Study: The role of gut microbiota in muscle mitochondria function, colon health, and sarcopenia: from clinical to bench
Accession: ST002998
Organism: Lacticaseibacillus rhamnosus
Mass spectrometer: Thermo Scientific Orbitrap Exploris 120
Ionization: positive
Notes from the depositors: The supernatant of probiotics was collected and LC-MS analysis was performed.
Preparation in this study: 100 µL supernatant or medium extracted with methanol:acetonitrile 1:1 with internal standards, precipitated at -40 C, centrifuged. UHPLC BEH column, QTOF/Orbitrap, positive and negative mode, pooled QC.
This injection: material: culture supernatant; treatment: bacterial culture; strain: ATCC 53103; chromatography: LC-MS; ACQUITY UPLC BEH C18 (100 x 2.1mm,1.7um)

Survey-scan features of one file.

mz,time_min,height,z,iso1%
619.9,0.29,1.9e7,1,24
1132.8,0.29,1.2e7,1,68
1088.8,0.29,1.0e7,1,56
605.4,0.29,8.5e6,-,-
663.5,0.30,9.0e7,1,39
664.0,0.30,6.7e7,1,22
641.5,0.30,6.3e7,1,37
642.0,0.30,5.1e7,-,-
649.5,0.30,2.3e7,-,-
671.5,0.30,2.3e7,-,-
650.5,0.30,2.2e7,1,50
650.0,0.30,1.9e7,-,-
672.0,0.30,1.7e7,-,-
627.5,0.30,1.6e7,-,-
628.5,0.30,1.5e7,-,-
651.0,0.30,1.4e7,-,-
685.0,0.30,1.3e7,-,-
640.5,0.30,1.2e7,-,-
636.5,0.30,1.2e7,1,47
620.4,0.30,1.2e7,-,-
1004.7,0.30,9.5e6,1,60
629.0,0.30,8.0e6,-,-
685.5,0.31,8.6e7,1,38
707.5,0.31,7.8e7,1,45
686.0,0.31,7.3e7,1,16
708.0,0.31,6.4e7,-,-
729.5,0.31,5.6e7,1,40
730.0,0.31,4.4e7,1,17
643.5,0.31,2.7e7,1,31
621.5,0.31,2.3e7,1,38
751.5,0.31,2.2e7,1,53
672.5,0.31,2.2e7,1,50
752.0,0.31,2.0e7,-,-
693.5,0.31,2.0e7,-,-
622.0,0.31,1.7e7,-,-
715.5,0.31,1.6e7,-,-
684.5,0.31,1.6e7,-,-
695.0,0.31,1.4e7,1,27
707.0,0.31,1.4e7,-,-
716.0,0.31,1.4e7,-,-
673.0,0.31,1.3e7,1,38
629.5,0.31,1.2e7,-,-
680.5,0.31,1.1e7,1,36
1136.9,0.31,1.1e7,-,-
1092.8,0.31,1.1e7,-,-
658.5,0.31,9.9e6,1,50
659.0,0.31,8.1e6,-,-
773.6,0.32,9.0e6,1,48
629.9,0.32,8.7e6,-,-
760.5,0.33,7.1e7,1,35
575.4,0.33,4.6e7,1,28
553.4,0.33,4.2e7,1,29
597.4,0.33,3.9e7,1,29
619.4,0.33,3.4e7,-,-
531.4,0.33,3.2e7,1,37
597.9,0.33,2.9e7,1,13
575.9,0.33,2.4e7,-,-
694.5,0.33,2.3e7,-,-
553.9,0.33,2.2e7,1,12
531.9,0.33,2.1e7,-,-
533.4,0.33,2.0e7,-,-
748.5,0.33,1.9e7,-,-
555.4,0.33,1.8e7,1,21
511.4,0.33,1.5e7,-,-
912.6,0.33,1.5e7,1,72
957.7,0.33,1.3e7,-,-
599.4,0.33,1.3e7,1,30
533.9,0.33,1.2e7,-,-
784.0,0.33,1.2e7,-,-
868.6,0.33,1.2e7,1,73
956.7,0.33,1.1e7,-,-
944.7,0.33,1.0e7,1,84
922.6,0.33,9.1e6,-,-
724.2,0.33,8.6e6,-,-
848.6,0.34,8.6e7,1,43
804.5,0.34,8.2e7,1,43
826.5,0.34,7.8e7,1,52
782.5,0.34,7.6e7,1,46
849.1,0.34,6.9e7,1,24
870.6,0.34,6.6e7,1,46
827.0,0.34,6.4e7,1,28
805.0,0.34,6.3e7,1,20
871.1,0.34,5.8e7,1,29
893.1,0.34,5.2e7,1,25
738.5,0.34,4.9e7,1,35
892.6,0.34,4.9e7,1,53
761.0,0.34,4.4e7,-,-
645.1,0.34,3.8e7,-,-
915.1,0.34,3.7e7,1,29
739.0,0.34,3.7e7,1,16
645.4,0.34,3.5e7,-,-
914.6,0.34,3.5e7,1,53
660.1,0.34,3.3e7,-,-
659.8,0.34,3.3e7,1,39
959.2,0.34,3.2e7,1,33
630.4,0.34,3.2e7,1,36
733.5,0.34,3.2e7,-,-
615.7,0.34,3.1e7,1,24
981.2,0.34,3.1e7,1,28
630.7,0.34,3.0e7,-,-
936.7,0.34,3.0e7,1,60
716.5,0.34,3.0e7,1,45
733.2,0.34,3.0e7,-,-
1003.2,0.34,2.9e7,1,27
616.1,0.34,2.8e7,1,26
937.2,0.34,2.8e7,1,31
718.5,0.34,2.8e7,1,35
718.8,0.34,2.7e7,-,-
958.7,0.34,2.7e7,1,76
717.0,0.34,2.5e7,-,-
747.8,0.34,2.5e7,1,41
674.8,0.34,2.5e7,-,-
748.2,0.34,2.4e7,-,-
674.4,0.34,2.3e7,1,38
980.7,0.34,2.3e7,1,91
704.2,0.34,2.2e7,-,-
1002.7,0.34,2.2e7,1,87
660.4,0.34,2.2e7,-,-
733.8,0.34,2.2e7,-,-
719.2,0.34,2.2e7,-,-
601.1,0.34,2.2e7,-,-
689.5,0.34,2.0e7,-,-
689.1,0.34,1.9e7,1,41
645.8,0.34,1.9e7,-,-
704.5,0.34,1.9e7,-,-
762.9,0.34,1.9e7,1,19
601.4,0.34,1.9e7,-,-
703.8,0.34,1.9e7,-,-
1024.7,0.34,1.7e7,1,85
616.4,0.34,1.6e7,-,-
675.1,0.34,1.5e7,-,-
1046.7,0.34,1.4e7,1,73
601.7,0.34,1.4e7,-,-
631.1,0.34,1.4e7,-,-
695.0,0.34,1.4e7,1,28
1047.2,0.34,1.3e7,1,45
777.9,0.34,1.3e7,-,-
777.5,0.34,1.3e7,-,-
763.2,0.34,1.3e7,-,-
689.8,0.34,1.2e7,-,-
777.2,0.34,1.2e7,-,-
586.4,0.34,1.1e7,1,15
967.7,0.34,1.1e7,-,-
924.1,0.34,1.0e7,-,-
1068.7,0.34,1.0e7,1,61
879.6,0.34,9.6e6,1,27
791.9,0.34,9.6e6,1,74
724.8,0.34,9.6e6,-,-
790.5,0.34,9.5e6,-,-
813.5,0.34,9.2e6,-,-
586.7,0.34,9.2e6,-,-
923.6,0.34,9.0e6,1,48
968.2,0.34,8.5e6,1,27
825.5,0.34,8.4e6,-,-
1025.2,0.35,2.0e7,1,39
1069.2,0.35,1.5e7,-,-
792.5,0.35,9.0e6,-,-
692.4,0.37,6.4e7,1,34
736.4,0.37,4.7e7,1,37
443.3,0.37,3.0e7,-,-
780.5,0.37,2.8e7,1,40
696.4,0.37,2.1e7,-,-
465.3,0.37,2.0e7,-,-
824.5,0.37,1.5e7,-,-
487.3,0.37,1.4e7,1,18
740.5,0.37,1.1e7,-,-
465.8,0.37,1.1e7,-,-
399.2,0.38,3.7e7,1,9
421.3,0.38,3.3e7,1,14
652.4,0.38,2.5e7,1,34
377.2,0.38,1.8e7,-,-
421.8,0.38,1.6e7,-,-
399.7,0.38,1.4e7,-,-
443.8,0.38,1.3e7,-,-
379.2,0.38,1.2e7,-,-
401.3,0.38,1.2e7,-,-
169.1,0.43,1.8e7,-,-
956.6,0.43,1.2e7,-,-
1044.7,0.43,9.9e6,-,-
509.9,0.43,8.7e6,-,-
553.4,0.44,5.8e7,-,-
553.9,0.44,3.7e7,-,-
531.4,0.44,3.6e7,1,30
871.1,0.44,3.1e7,1,42
533.4,0.44,3.0e7,-,-
511.4,0.44,2.8e7,-,-
531.9,0.44,2.6e7,-,-
849.1,0.44,2.1e7,1,27
848.6,0.44,1.9e7,1,60
826.6,0.44,1.6e7,1,53
827.1,0.44,1.2e7,-,-
936.7,0.45,8.8e7,1,57
959.2,0.45,8.2e7,1,30
110.1,0.45,8.1e7,1,6
937.2,0.45,8.0e7,1,30
958.7,0.45,7.8e7,1,69
915.1,0.45,7.6e7,-,-
914.6,0.45,7.0e7,1,62
597.4,0.45,6.3e7,1,30
619.4,0.45,6.0e7,1,28
575.4,0.45,5.8e7,1,31
892.6,0.45,5.0e7,1,68
893.1,0.45,4.7e7,1,24
870.6,0.45,4.2e7,1,53
575.9,0.45,4.2e7,-,-
641.4,0.45,4.1e7,-,-
597.9,0.45,4.0e7,-,-
619.9,0.45,3.6e7,-,-
641.9,0.45,3.2e7,-,-
945.7,0.45,2.5e7,1,36
945.1,0.45,2.5e7,1,76
555.4,0.45,2.5e7,-,-
923.6,0.45,2.3e7,1,43
967.2,0.45,2.1e7,1,84
922.6,0.45,2.1e7,-,-
924.1,0.45,2.1e7,-,-
901.6,0.45,1.9e7,1,44
599.4,0.45,1.9e7,-,-
901.1,0.45,1.8e7,1,82
923.1,0.45,1.6e7,-,-
879.6,0.45,1.6e7,1,29
944.6,0.45,1.6e7,-,-
936.1,0.45,1.5e7,-,-
957.7,0.45,1.4e7,-,-
931.6,0.45,1.4e7,-,-
958.2,0.45,1.4e7,-,-
878.6,0.45,1.4e7,-,-
913.6,0.45,1.3e7,-,-
900.6,0.45,1.3e7,-,-
175.1,0.45,1.3e7,-,-
856.6,0.45,1.2e7,1,87
880.1,0.45,1.2e7,-,-
910.1,0.45,1.1e7,-,-
909.6,0.45,1.0e7,1,69
891.6,0.45,1.0e7,-,-
879.1,0.45,1.0e7,-,-
887.6,0.45,9.9e6,1,58
835.6,0.45,9.4e6,-,-
930.6,0.45,9.3e6,-,-
888.1,0.45,9.3e6,-,-
914.1,0.45,9.1e6,-,-
1002.2,0.45,8.7e6,-,-
865.6,0.45,8.7e6,-,-
981.2,0.46,7.3e7,1,32
980.7,0.46,6.7e7,1,68
1003.2,0.46,6.1e7,1,28
1002.7,0.46,5.5e7,1,77
1025.2,0.46,4.8e7,1,35
1024.7,0.46,4.2e7,1,75
967.7,0.46,2.4e7,1,37
663.4,0.46,2.4e7,1,36
663.9,0.46,1.8e7,-,-
685.5,0.46,1.7e7,1,39
674.5,0.46,1.7e7,-,-
989.7,0.46,1.7e7,1,43
988.7,0.46,1.6e7,-,-
990.2,0.46,1.5e7,-,-
966.7,0.46,1.5e7,-,-
989.2,0.46,1.5e7,-,-
674.8,0.46,1.4e7,-,-
675.1,0.46,1.3e7,-,-
979.7,0.46,1.3e7,-,-
686.0,0.46,1.2e7,-,-
1010.7,0.46,1.2e7,-,-
1011.2,0.46,1.2e7,1,80
1001.7,0.46,1.1e7,-,-
953.7,0.46,1.1e7,1,67
1024.2,0.46,9.9e6,-,-
932.1,0.46,9.5e6,-,-
660.1,0.46,9.1e6,-,-
975.7,0.46,9.1e6,1,68
954.2,0.46,8.9e6,-,-
952.7,0.46,8.1e6,-,-
704.2,0.47,4.1e7,1,16
703.8,0.47,3.9e7,1,37
689.1,0.47,3.3e7,1,43
1047.2,0.47,3.3e7,1,34
1046.7,0.47,3.2e7,1,81
704.5,0.47,3.0e7,-,-
689.5,0.47,2.5e7,-,-
1069.2,0.47,2.3e7,1,31
1068.7,0.47,2.2e7,1,73
689.8,0.47,2.1e7,-,-
74.1,0.47,1.9e7,-,-
1011.7,0.47,1.5e7,1,57
695.1,0.47,1.3e7,-,-
694.8,0.47,1.2e7,1,50
695.5,0.47,1.2e7,-,-
717.8,0.47,1.1e7,-,-
100.1,0.47,1.1e7,-,-
718.2,0.47,1.1e7,-,-
812.6,0.47,9.6e6,1,45
703.2,0.47,8.9e6,-,-
1032.7,0.47,8.7e6,1,93
1033.2,0.47,8.7e6,1,91
680.5,0.47,8.6e6,-,-
680.8,0.47,8.4e6,-,-
707.5,0.47,8.3e6,1,72
718.8,0.48,5.5e7,1,19
733.5,0.48,5.4e7,-,-
733.2,0.48,5.1e7,1,46
718.5,0.48,5.1e7,1,42
747.8,0.48,4.7e7,1,30
748.2,0.48,4.2e7,1,23
733.8,0.48,4.1e7,-,-
719.2,0.48,4.0e7,-,-
748.5,0.48,3.3e7,-,-
709.8,0.48,1.7e7,-,-
724.8,0.48,1.5e7,-,-
1091.3,0.48,1.4e7,1,31
710.2,0.48,1.4e7,-,-
724.5,0.48,1.4e7,-,-
732.8,0.48,1.3e7,-,-
724.2,0.48,1.2e7,1,61
723.8,0.48,1.1e7,-,-
806.6,0.48,1.0e7,-,-
709.5,0.48,1.0e7,-,-
738.8,0.48,9.7e6,-,-
710.5,0.48,9.7e6,-,-
732.5,0.48,9.7e6,-,-
807.2,0.48,8.0e6,-,-
1090.8,0.50,1.2e7,1,75
747.5,0.50,1.1e7,-,-
195.1,0.51,5.9e7,1,7
821.6,0.51,9.8e6,1,28
762.5,0.52,3.1e7,1,48
762.9,0.52,3.1e7,1,19
777.9,0.52,1.9e7,-,-
806.9,0.52,1.2e7,-,-
379.2,0.52,1.1e7,-,-
836.3,0.52,1.0e7,-,-
821.2,0.52,9.9e6,1,54
151.1,0.52,9.6e6,-,-
753.5,0.52,9.6e6,1,49
821.9,0.52,9.1e6,-,-
768.2,0.52,8.4e6,-,-
740.5,0.52,8.2e6,-,-
239.1,0.53,8.9e7,1,11
777.5,0.53,2.8e7,1,18
777.2,0.53,2.7e7,1,44
763.2,0.53,2.2e7,-,-
672.4,0.53,2.1e7,1,38
791.9,0.53,1.5e7,1,42
792.2,0.53,1.5e7,-,-
650.4,0.53,1.5e7,1,30
256.2,0.53,1.3e7,-,-
792.5,0.53,1.2e7,-,-
650.9,0.53,1.1e7,-,-
753.8,0.53,1.1e7,-,-
835.9,0.53,1.0e7,-,-
850.9,0.53,9.9e6,1,27
836.6,0.53,9.9e6,1,16
754.2,0.53,8.3e6,-,-
126.1,0.54,7.9e7,1,6
149.1,0.54,1.6e7,-,-
108.0,0.54,8.1e6,-,-
300.2,0.55,7.1e7,1,14
283.2,0.55,6.4e7,1,12
673.0,0.55,1.5e7,1,16
780.5,0.55,1.0e7,-,-
305.2,0.55,8.8e6,-,-
1113.3,0.56,8.6e6,-,-
694.5,0.57,4.6e7,1,40
695.0,0.57,3.2e7,-,-
372.3,0.57,9.6e6,-,-
81.0,0.57,8.3e6,-,-
349.2,0.57,8.1e6,-,-
344.2,0.58,1.2e8,1,15
327.2,0.58,2.9e7,-,-
716.5,0.59,8.5e7,1,34
717.0,0.59,5.9e7,1,16
428.2,0.59,3.7e7,1,19
487.3,0.59,1.2e7,-,-
411.2,0.59,1.0e7,1,16
388.3,0.61,2.0e8,1,18
738.5,0.61,1.4e8,1,41
739.0,0.61,1.1e8,1,20
472.3,0.61,1.0e8,1,23
725.5,0.61,1.5e7,1,40
759.5,0.61,1.5e7,-,-
371.2,0.61,1.3e7,-,-
726.0,0.61,1.2e7,-,-
416.3,0.61,1.1e7,-,-
703.5,0.61,9.7e6,-,-
455.2,0.61,9.0e6,1,27
702.5,0.61,8.7e6,-,-
393.2,0.61,8.6e6,-,-
689.5,0.61,8.1e6,-,-
760.5,0.62,1.6e8,1,43
761.0,0.62,1.4e8,1,21
747.5,0.62,2.1e7,-,-
746.5,0.62,1.4e7,-,-
724.5,0.62,1.2e7,-,-
460.3,0.62,1.1e7,-,-
725.0,0.62,1.0e7,-,-
432.3,0.63,2.3e8,1,21
516.3,0.63,2.1e8,1,22
782.5,0.63,1.9e8,1,37
783.0,0.63,1.5e8,1,19
806.0,0.63,2.8e7,-,-
